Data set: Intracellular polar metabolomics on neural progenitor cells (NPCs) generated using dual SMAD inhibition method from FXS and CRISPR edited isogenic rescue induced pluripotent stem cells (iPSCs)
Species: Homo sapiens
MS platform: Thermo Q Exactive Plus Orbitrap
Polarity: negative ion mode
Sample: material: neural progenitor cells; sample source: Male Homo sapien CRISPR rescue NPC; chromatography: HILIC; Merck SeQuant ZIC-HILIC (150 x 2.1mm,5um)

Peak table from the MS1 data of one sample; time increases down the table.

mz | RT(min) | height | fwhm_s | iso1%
154.061 | 5.59 | 7.3e4 | 6 | -
235.076 | 5.59 | 3.2e5 | 9 | -
225.089 | 5.59 | 2.7e5 | 5 | -
228.089 | 5.59 | 1.7e5 | 4 | -
251.070 | 5.59 | 8.0e4 | 18 | -
413.161 | 5.59 | 6.6e4 | 6 | -
449.183 | 5.59 | 6.3e4 | 14 | -
240.090 | 5.61 | 5.5e5 | 19 | -
237.075 | 5.61 | 4.2e5 | 17 | -
236.971 | 5.61 | 1.9e5 | 14 | -
237.061 | 5.61 | 1.5e5 | 11 | -
128.039 | 5.61 | 9.5e4 | 6 | -
190.061 | 5.61 | 6.4e4 | 7 | -
237.107 | 5.64 | 3.6e5 | 17 | -
237.055 | 5.64 | 2.5e5 | 7 | -
237.072 | 5.64 | 2.2e5 | 17 | -
237.211 | 5.64 | 2.0e5 | 14 | -
151.039 | 5.64 | 1.3e5 | 324 | -
240.098 | 5.64 | 1.2e5 | 17 | -
179.034 | 5.64 | 6.6e4 | 6 | -
166.050 | 5.64 | 6.3e4 | 6 | -
478.189 | 5.64 | 1.2e5 | 13 | -
96.976 | 5.66 | 6.1e5 | 7 | -
513.146 | 5.66 | 4.9e5 | 20 | -
237.130 | 5.66 | 1.4e5 | 7 | -
504.188 | 5.66 | 9.9e4 | 24 | -
130.929 | 5.66 | 9.6e4 | 21 | -
111.044 | 5.66 | 7.4e4 | 7 | -
372.146 | 5.66 | 8.0e4 | 23 | -
237.068 | 5.68 | 1.9e5 | 10 | -
237.111 | 5.68 | 1.7e5 | 21 | -
238.107 | 5.68 | 9.8e4 | 4 | -
80.010 | 5.68 | 6.9e4 | 7 | -
93.033 | 5.71 | 5.4e5 | 9 | -
189.003 | 5.71 | 7.6e4 | 20 | -
237.205 | 5.71 | 1.6e5 | 14 | -
237.051 | 5.71 | 1.2e5 | 9 | -
277.071 | 5.71 | 6.8e4 | 24 | -
549.014 | 5.73 | 1.4e5 | 13 | 27
176.082 | 5.73 | 9.8e4 | 9 | -
95.012 | 5.73 | 9.6e4 | 14 | -
158.054 | 5.73 | 8.9e4 | 9 | -
178.072 | 5.73 | 8.8e4 | 6 | -
257.079 | 5.73 | 6.9e4 | 3 | -
231.088 | 5.73 | 6.2e4 | 6 | -
579.208 | 5.74 | 2.3e5 | 6 | 24
315.069 | 5.75 | 1.3e5 | 14 | -
411.108 | 5.75 | 1.1e5 | 18 | -
100.003 | 5.75 | 6.7e4 | 10 | -
126.904 | 5.75 | 6.4e4 | 10 | -
96.976 | 5.78 | 6.2e5 | 7 | -
148.043 | 5.78 | 4.4e5 | 16 | -
120.065 | 5.78 | 4.2e5 | 160 | -
302.052 | 5.78 | 1.5e5 | 10 | -
223.073 | 5.78 | 1.1e5 | 10 | -
103.002 | 5.78 | 1.0e5 | 10 | -
174.022 | 5.78 | 1.0e5 | 36 | -
114.935 | 5.78 | 7.2e4 | 20 | -
237.129 | 5.78 | 6.1e4 | 7 | -
302.001 | 5.80 | 2.9e5 | 10 | -
203.082 | 5.80 | 2.3e5 | 17 | -
320.062 | 5.80 | 1.5e5 | 16 | -
144.019 | 5.80 | 9.2e4 | 23 | -
133.051 | 5.83 | 6.2e5 | 14 | -
136.050 | 5.83 | 5.1e5 | 9 | -
96.044 | 5.83 | 7.4e4 | 9 | -
180.077 | 5.83 | 7.1e4 | 10 | -
117.054 | 5.83 | 7.0e4 | 14 | -
104.024 | 5.83 | 6.4e4 | 7 | -
189.003 | 5.83 | 6.3e4 | 9 | -
471.023 | 5.83 | 8.4e4 | 9 | -
437.171 | 5.85 | 7.4e4 | 10 | -
567.012 | 5.85 | 3.0e5 | 9 | 28
144.029 | 5.87 | 4.5e5 | 16 | -
126.018 | 5.87 | 3.2e5 | 19 | -
187.072 | 5.87 | 2.8e5 | 19 | -
155.082 | 5.87 | 1.7e5 | 16 | -
157.086 | 5.87 | 9.8e4 | 82 | -
254.015 | 5.87 | 9.3e4 | 13 | -
93.033 | 5.90 | 5.6e5 | 26 | -
205.072 | 5.90 | 1.1e5 | 16 | -
139.039 | 5.90 | 9.4e4 | 47 | -
299.066 | 5.90 | 8.7e4 | 12 | -
322.009 | 5.90 | 6.3e4 | 11 | -
94.971 | 5.92 | 8.6e4 | 6 | -
152.034 | 5.92 | 7.6e4 | 21 | -
149.993 | 5.92 | 6.1e4 | 7 | -
124.990 | 5.94 | 3.2e5 | 16 | -
338.073 | 5.94 | 2.1e5 | 13 | 20
104.034 | 5.94 | 1.7e5 | 16 | -
406.127 | 5.94 | 9.5e4 | 10 | -
111.044 | 5.94 | 6.6e4 | 6 | -
320.011 | 5.95 | 2.5e5 | 14 | -
397.989 | 5.97 | 2.5e5 | 16 | -
94.976 | 5.97 | 1.5e5 | 11 | -
95.012 | 5.97 | 1.0e5 | 60 | -
70.028 | 5.97 | 8.1e4 | 13 | -
84.044 | 5.99 | 1.7e5 | 19 | -
93.045 | 5.99 | 9.1e4 | 29 | -
109.003 | 6.02 | 4.1e5 | 114 | -
76.003 | 6.02 | 2.4e5 | 14 | -
97.003 | 6.02 | 1.1e5 | 11 | -
167.034 | 6.02 | 7.4e4 | 9 | -
203.067 | 6.02 | 7.4e4 | 10 | -
175.062 | 6.04 | 6.2e5 | 29 | -
198.078 | 6.04 | 5.0e5 | 20 | -
194.905 | 6.04 | 4.6e5 | 85 | -
149.046 | 6.04 | 4.6e5 | 30 | -
189.077 | 6.04 | 4.6e5 | 29 | -
172.062 | 6.04 | 4.4e5 | 24 | -
146.071 | 6.04 | 4.3e5 | 24 | -
173.082 | 6.04 | 4.0e5 | 29 | -
173.046 | 6.04 | 3.7e5 | 29 | -
160.051 | 6.04 | 3.7e5 | 23 | -
146.035 | 6.04 | 3.7e5 | 24 | -
202.073 | 6.04 | 3.4e5 | 29 | -
210.078 | 6.04 | 3.2e5 | 30 | -
213.089 | 6.04 | 3.1e5 | 26 | -
119.024 | 6.04 | 3.1e5 | 24 | -
158.046 | 6.04 | 3.0e5 | 24 | -
116.024 | 6.04 | 2.9e5 | 30 | -
164.046 | 6.04 | 2.7e5 | 19 | -
183.067 | 6.04 | 2.6e5 | 29 | -
150.030 | 6.04 | 2.5e5 | 17 | -
134.071 | 6.04 | 2.5e5 | 13 | -
96.055 | 6.04 | 2.5e5 | 24 | -
156.056 | 6.04 | 2.4e5 | 6 | -
89.013 | 6.04 | 2.4e5 | 26 | -
185.082 | 6.04 | 2.3e5 | 24 | -
201.077 | 6.04 | 2.2e5 | 39 | -
200.093 | 6.04 | 2.2e5 | 7 | -
146.054 | 6.04 | 2.2e5 | 9 | -
161.082 | 6.04 | 2.1e5 | 24 | -
165.077 | 6.04 | 2.1e5 | 9 | -
162.078 | 6.04 | 2.1e5 | 9 | -
196.062 | 6.04 | 2.0e5 | 20 | -
188.057 | 6.04 | 2.0e5 | 24 | -
200.057 | 6.04 | 1.8e5 | 24 | -
203.093 | 6.04 | 1.8e5 | 24 | -
212.094 | 6.04 | 1.8e5 | 24 | -
191.057 | 6.04 | 1.8e5 | 29 | -
191.093 | 6.04 | 1.6e5 | 29 | -
178.061 | 6.04 | 1.6e5 | 23 | -
205.072 | 6.04 | 1.6e5 | 6 | -
176.082 | 6.04 | 1.6e5 | 11 | -
155.035 | 6.04 | 1.5e5 | 29 | -
169.051 | 6.04 | 1.5e5 | 24 | -
176.046 | 6.04 | 1.5e5 | 24 | -
188.093 | 6.04 | 1.4e5 | 9 | -
135.019 | 6.04 | 1.4e5 | 33 | -
189.040 | 6.04 | 1.4e5 | 17 | -
142.040 | 6.04 | 1.3e5 | 19 | -
140.045 | 6.04 | 1.3e5 | 14 | -
204.088 | 6.04 | 1.3e5 | 20 | -
203.057 | 6.04 | 1.2e5 | 20 | -
147.055 | 6.04 | 1.2e5 | 11 | -
182.046 | 6.04 | 1.2e5 | 10 | -
185.046 | 6.04 | 1.1e5 | 13 | -
151.061 | 6.04 | 1.1e5 | 29 | -
115.029 | 6.04 | 1.1e5 | 11 | -
117.045 | 6.04 | 1.1e5 | 17 | -
162.041 | 6.04 | 9.9e4 | 52 | -
178.072 | 6.04 | 9.5e4 | 17 | -
217.072 | 6.04 | 9.1e4 | 7 | -
108.032 | 6.04 | 9.0e4 | 14 | -
149.035 | 6.04 | 9.0e4 | 24 | -
100.003 | 6.04 | 8.7e4 | 16 | -
103.002 | 6.04 | 7.4e4 | 14 | -
102.018 | 6.04 | 7.3e4 | 13 | -
218.068 | 6.04 | 7.1e4 | 17 | -
192.077 | 6.04 | 7.0e4 | 9 | -
259.095 | 6.04 | 6.7e4 | 4 | -
108.055 | 6.06 | 3.2e5 | 13 | -
135.030 | 6.06 | 3.1e5 | 7 | -
225.089 | 6.06 | 2.8e5 | 7 | -
98.035 | 6.06 | 1.7e5 | 13 | -
115.014 | 6.06 | 1.4e5 | 13 | -
137.046 | 6.06 | 1.3e5 | 13 | -
172.051 | 6.06 | 1.2e5 | 29 | -
155.045 | 6.06 | 1.2e5 | 32 | -
168.049 | 6.06 | 1.1e5 | 46 | -
154.061 | 6.06 | 1.0e5 | 6 | -
212.057 | 6.06 | 1.0e5 | 10 | -
126.030 | 6.06 | 9.2e4 | 10 | -
138.055 | 6.06 | 8.3e4 | 30 | -
96.044 | 6.06 | 7.9e4 | 26 | -
227.068 | 6.06 | 6.5e4 | 6 | -
139.014 | 6.06 | 6.4e4 | 9 | -
253.121 | 6.06 | 6.3e4 | 4 | -
267.066 | 6.09 | 1.2e5 | 78 | -
170.081 | 6.09 | 9.0e4 | 10 | -
164.071 | 6.09 | 6.9e4 | 6 | -
193.090 | 6.09 | 6.8e4 | 10 | -
203.013 | 6.11 | 9.2e4 | 26 | -
172.949 | 6.11 | 7.3e4 | 10 | -
241.072 | 6.11 | 6.6e4 | 13 | 23
232.937 | 6.11 | 6.2e4 | 4 | -
133.051 | 6.14 | 5.9e5 | 7 | -
144.065 | 6.14 | 1.2e5 | 245 | -
94.040 | 6.14 | 7.8e4 | 6 | -
181.061 | 6.14 | 6.1e4 | 17 | -
108.995 | 6.16 | 2.2e5 | 16 | -
104.024 | 6.16 | 1.1e5 | 13 | -
79.029 | 6.16 | 1.1e5 | 14 | -
272.883 | 6.16 | 8.4e4 | 80 | -
137.071 | 6.16 | 8.4e4 | 10 | -
220.083 | 6.16 | 7.5e4 | 6 | -
156.954 | 6.16 | 6.6e4 | 10 | -
125.071 | 6.16 | 6.4e4 | 7 | -
110.974 | 6.18 | 2.1e5 | 97 | -
195.905 | 6.18 | 9.5e4 | 46 | -
139.003 | 6.18 | 8.6e4 | 22 | -
166.050 | 6.18 | 8.6e4 | 30 | -
116.927 | 6.21 | 3.9e5 | 90 | -
145.013 | 6.21 | 7.1e4 | 9 | -
206.046 | 6.21 | 6.8e4 | 10 | -
157.024 | 6.23 | 1.6e5 | 17 | -
127.075 | 6.26 | 1.1e5 | 23 | -
243.062 | 6.26 | 1.0e5 | 16 | -
234.932 | 6.26 | 8.9e4 | 40 | -
392.863 | 6.26 | 6.3e4 | 82 | -
113.034 | 6.28 | 1.9e5 | 33 | -
135.030 | 6.28 | 1.8e5 | 7 | -
212.057 | 6.28 | 1.4e5 | 6 | -
188.093 | 6.28 | 1.2e5 | 19 | -
149.035 | 6.28 | 1.1e5 | 6 | -
252.100 | 6.28 | 1.0e5 | 13 | -
180.077 | 6.28 | 9.5e4 | 17 | -
269.116 | 6.28 | 9.4e4 | 13 | -
220.083 | 6.28 | 9.1e4 | 6 | -
215.056 | 6.28 | 9.0e4 | 22 | -
122.071 | 6.28 | 9.0e4 | 16 | -
218.068 | 6.28 | 8.5e4 | 17 | -
189.003 | 6.28 | 7.9e4 | 19 | -
132.038 | 6.28 | 7.7e4 | 7 | -
190.061 | 6.28 | 7.6e4 | 9 | -
271.095 | 6.28 | 7.3e4 | 4 | -
264.100 | 6.28 | 7.0e4 | 20 | -
192.033 | 6.28 | 6.9e4 | 20 | -
116.070 | 6.30 | 3.9e5 | 7 | -
339.200 | 6.30 | 2.6e5 | 86 | -
312.172 | 6.30 | 1.2e5 | 85 | -
136.990 | 6.30 | 8.8e4 | 17 | -
130.022 | 6.30 | 6.7e4 | 22 | -
287.912 | 6.30 | 6.5e4 | 10 | -
94.976 | 6.33 | 1.6e5 | 10 | -
74.992 | 6.33 | 9.8e4 | 37 | -
256.059 | 6.33 | 6.7e4 | 22 | -
135.030 | 6.35 | 1.6e5 | 6 | -
154.959 | 6.35 | 8.2e4 | 39 | -
191.019 | 6.38 | 6.0e5 | 30 | -
93.033 | 6.38 | 5.6e5 | 37 | -
194.939 | 6.38 | 3.5e5 | 82 | -
112.987 | 6.38 | 1.2e5 | 67 | -
103.998 | 6.38 | 1.2e5 | 120 | -
145.013 | 6.38 | 1.0e5 | 6 | -
313.931 | 6.38 | 9.6e4 | 75 | 12
173.056 | 6.38 | 7.5e4 | 13 | -
76.003 | 6.40 | 2.0e5 | 9 | -
172.969 | 6.40 | 1.0e5 | 56 | -
193.090 | 6.40 | 8.4e4 | 20 | -
154.086 | 6.40 | 7.2e4 | 30 | -
135.030 | 6.42 | 2.1e5 | 7 | -
152.995 | 6.42 | 1.9e5 | 16 | -
98.035 | 6.42 | 1.0e5 | 10 | -
158.054 | 6.42 | 8.3e4 | 13 | -
108.032 | 6.42 | 8.1e4 | 6 | -
94.040 | 6.42 | 7.9e4 | 16 | -
190.061 | 6.42 | 7.0e4 | 12 | -
167.045 | 6.42 | 6.1e4 | 9 | -
325.184 | 6.45 | 5.7e5 | 89 | -
297.153 | 6.45 | 2.6e5 | 86 | -
95.060 | 6.45 | 7.0e4 | 10 | -
265.148 | 6.47 | 2.5e5 | 87 | -
293.891 | 6.47 | 2.4e5 | 75 | -
94.991 | 6.47 | 1.6e5 | 11 | -
290.037 | 6.47 | 1.0e5 | 12 | -
239.069 | 6.47 | 7.0e4 | 16 | -
133.051 | 6.50 | 5.0e5 | 6 | -
117.074 | 6.50 | 1.6e5 | 13 | -
189.041 | 6.50 | 8.3e4 | 7 | -
340.203 | 6.50 | 6.7e4 | 87 | -
185.056 | 6.50 | 6.6e4 | 10 | -
189.003 | 6.50 | 6.2e4 | 6 | -
294.888 | 6.52 | 1.7e5 | 72 | -
99.044 | 6.52 | 1.1e5 | 112 | -
149.993 | 6.52 | 6.1e4 | 13 | -
370.869 | 6.54 | 2.4e5 | 69 | 32
139.003 | 6.54 | 6.8e4 | 6 | -
328.964 | 6.54 | 6.5e4 | 46 | -
85.028 | 6.57 | 5.2e5 | 69 | -
187.097 | 6.57 | 1.4e5 | 29 | -
74.992 | 6.57 | 1.2e5 | 27 | -
126.055 | 6.57 | 1.1e5 | 59 | -
165.066 | 6.57 | 1.0e5 | 74 | -
190.035 | 6.57 | 1.0e5 | 49 | -
154.061 | 6.57 | 1.0e5 | 10 | -
162.959 | 6.57 | 9.6e4 | 77 | -
206.046 | 6.57 | 8.2e4 | 23 | -
156.954 | 6.57 | 7.9e4 | 19 | -
411.089 | 6.57 | 7.6e4 | 82 | -
138.055 | 6.57 | 7.4e4 | 16 | -
169.061 | 6.57 | 7.3e4 | 6 | -
102.018 | 6.57 | 7.2e4 | 6 | -
132.029 | 6.59 | 1.2e5 | 17 | -
145.060 | 6.59 | 6.8e4 | 6 | -
136.998 | 6.59 | 6.3e4 | 6 | -
158.045 | 6.62 | 2.4e5 | 23 | -
94.976 | 6.62 | 1.9e5 | 17 | -
229.072 | 6.62 | 7.3e4 | 45 | 15
107.024 | 6.64 | 6.1e5 | 16 | -
108.019 | 6.64 | 6.1e5 | 11 | -
162.066 | 6.64 | 5.7e5 | 26 | -
110.035 | 6.64 | 4.5e5 | 33 | -
187.062 | 6.64 | 4.3e5 | 14 | -
95.024 | 6.64 | 4.3e5 | 14 | -
125.034 | 6.64 | 3.9e5 | 32 | -
108.038 | 6.64 | 3.2e5 | 24 | -
190.073 | 6.64 | 3.2e5 | 26 | -
214.073 | 6.64 | 3.1e5 | 14 | -
184.062 | 6.64 | 3.1e5 | 65 | -
119.060 | 6.64 | 2.9e5 | 11 | -
76.003 | 6.64 | 2.7e5 | 7 | -
134.071 | 6.64 | 2.7e5 | 14 | -
94.003 | 6.64 | 2.7e5 | 13 | -
135.030 | 6.64 | 2.6e5 | 7 | -
123.019 | 6.64 | 2.6e5 | 26 | -
120.019 | 6.64 | 2.5e5 | 13 | -
228.089 | 6.64 | 2.5e5 | 13 | -
97.039 | 6.64 | 2.4e5 | 13 | -
160.062 | 6.64 | 2.3e5 | 14 | -
138.030 | 6.64 | 2.3e5 | 11 | -
139.006 | 6.64 | 2.3e5 | 86 | -
174.066 | 6.64 | 2.1e5 | 13 | -
158.071 | 6.64 | 2.1e5 | 13 | -
166.061 | 6.64 | 2.0e5 | 24 | -
211.073 | 6.64 | 2.0e5 | 26 | -
94.992 | 6.64 | 1.9e5 | 11 | -
152.045 | 6.64 | 1.9e5 | 24 | -
135.066 | 6.64 | 1.9e5 | 23 | -
169.051 | 6.64 | 1.8e5 | 11 | -
200.057 | 6.64 | 1.8e5 | 14 | -
203.093 | 6.64 | 1.8e5 | 24 | -
176.057 | 6.64 | 1.7e5 | 63 | -
89.013 | 6.64 | 1.7e5 | 24 | -
239.105 | 6.64 | 1.6e5 | 14 | -
182.046 | 6.64 | 1.6e5 | 14 | -
162.030 | 6.64 | 1.6e5 | 14 | -
241.084 | 6.64 | 1.3e5 | 33 | -
142.040 | 6.64 | 1.3e5 | 24 | -
177.041 | 6.64 | 1.3e5 | 26 | -
227.104 | 6.64 | 1.3e5 | 12 | -
135.019 | 6.64 | 1.3e5 | 11 | -
97.003 | 6.64 | 1.3e5 | 16 | -
155.035 | 6.64 | 1.3e5 | 14 | -
122.071 | 6.64 | 1.3e5 | 11 | -
158.035 | 6.64 | 1.2e5 | 20 | -
180.077 | 6.64 | 1.2e5 | 9 | -
201.089 | 6.64 | 1.2e5 | 10 | -
104.024 | 6.64 | 1.2e5 | 6 | -
178.072 | 6.64 | 1.1e5 | 14 | -
153.030 | 6.64 | 1.1e5 | 26 | -
137.046 | 6.64 | 1.1e5 | 7 | -
215.093 | 6.64 | 1.1e5 | 66 | -
213.077 | 6.64 | 1.1e5 | 26 | -
187.073 | 6.64 | 1.1e5 | 6 | -
176.082 | 6.64 | 1.1e5 | 19 | -
188.093 | 6.64 | 1.1e5 | 13 | -
147.055 | 6.64 | 1.0e5 | 24 | -
98.035 | 6.64 | 1.0e5 | 6 | -
149.035 | 6.64 | 9.9e4 | 26 | -
212.057 | 6.64 | 9.9e4 | 14 | -
141.066 | 6.64 | 9.8e4 | 37 | -
189.041 | 6.64 | 9.8e4 | 9 | -
172.949 | 6.64 | 9.6e4 | 17 | -
153.066 | 6.64 | 9.0e4 | 7 | -
115.050 | 6.64 | 8.8e4 | 14 | -
158.054 | 6.64 | 8.8e4 | 7 | -
126.030 | 6.64 | 8.5e4 | 9 | -
94.040 | 6.64 | 8.3e4 | 9 | -
376.118 | 6.64 | 8.2e4 | 17 | 16
137.071 | 6.64 | 8.1e4 | 6 | -
117.045 | 6.64 | 7.7e4 | 16 | -
226.109 | 6.64 | 7.4e4 | 16 | -
207.088 | 6.64 | 7.1e4 | 6 | -
215.056 | 6.64 | 6.8e4 | 14 | -
93.044 | 6.64 | 6.8e4 | 11 | -
206.067 | 6.64 | 6.3e4 | 7 | -
137.986 | 6.66 | 8.0e4 | 23 | -
174.022 | 6.66 | 7.2e4 | 21 | -
153.055 | 6.66 | 6.4e4 | 6 | -
288.021 | 6.69 | 2.0e5 | 11 | -
251.101 | 6.69 | 1.4e5 | 11 | -
199.062 | 6.71 | 1.6e5 | 24 | -
226.073 | 6.71 | 1.5e5 | 7 | -
203.057 | 6.71 | 1.2e5 | 33 | -
217.072 | 6.71 | 1.1e5 | 33 | -
172.051 | 6.71 | 1.0e5 | 19 | -
220.101 | 6.71 | 7.5e4 | 5 | -
197.082 | 6.71 | 7.5e4 | 7 | -
